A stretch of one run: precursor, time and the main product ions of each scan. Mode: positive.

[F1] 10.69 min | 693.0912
* (225.047 | 63)
* (301.059 | 93)
* (402.989 | 100)
* (416.033 | 65)
* (417.036 | 64)
* (418.996 | 58)
* (420.984 | 66)

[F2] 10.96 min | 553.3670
* (551.370 | 100)

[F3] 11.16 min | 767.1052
* (223.067 | 100)
* (299.063 | 58)
* (301.062 | 58)
* (355.069 | 57)
* (400.986 | 60)
* (402.981 | 87)
* (418.994 | 84)
* (419.995 | 67)
* (420.996 | 91)
* (477.000 | 69)

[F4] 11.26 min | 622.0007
* (331.951 | 35)
* (477.992 | 55)
* (540.007 | 100)

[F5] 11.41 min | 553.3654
* (263.199 | 5)
* (312.174 | 3)
* (313.183 | 100)
* (314.183 | 21)
* (315.179 | 6)

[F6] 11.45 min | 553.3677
* (263.199 | 7)
* (313.182 | 100)
* (314.185 | 18)
* (315.180 | 4)

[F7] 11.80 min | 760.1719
* (223.065 | 35)
* (225.045 | 42)
* (281.052 | 48)
* (285.011 | 26)
* (299.061 | 81)
* (300.063 | 21)
* (341.018 | 20)
* (355.070 | 100)
* (356.069 | 28)
* (359.029 | 41)

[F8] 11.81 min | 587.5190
* (306.129 | 8)
* (324.209 | 5)
* (362.186 | 17)
* (418.250 | 37)
* (419.256 | 10)
* (474.310 | 100)
* (475.315 | 30)
* (476.318 | 7)
* (530.375 | 34)
* (531.380 | 7)

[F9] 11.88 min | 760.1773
* (221.085 | 28)
* (225.044 | 40)
* (239.096 | 39)
* (281.053 | 58)
* (299.063 | 100)
* (300.065 | 27)
* (341.016 | 29)
* (355.071 | 69)
* (359.030 | 44)
* (415.035 | 29)

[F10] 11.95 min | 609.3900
* (369.209 | 100)
* (441.226 | 75)

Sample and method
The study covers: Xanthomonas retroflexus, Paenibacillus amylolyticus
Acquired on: microTOF LC
Preparation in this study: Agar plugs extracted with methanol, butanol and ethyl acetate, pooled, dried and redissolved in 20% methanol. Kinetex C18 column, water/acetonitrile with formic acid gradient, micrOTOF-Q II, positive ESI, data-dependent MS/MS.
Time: 48 h
Extract: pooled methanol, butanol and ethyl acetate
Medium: 50% tryptic soy agar
Study: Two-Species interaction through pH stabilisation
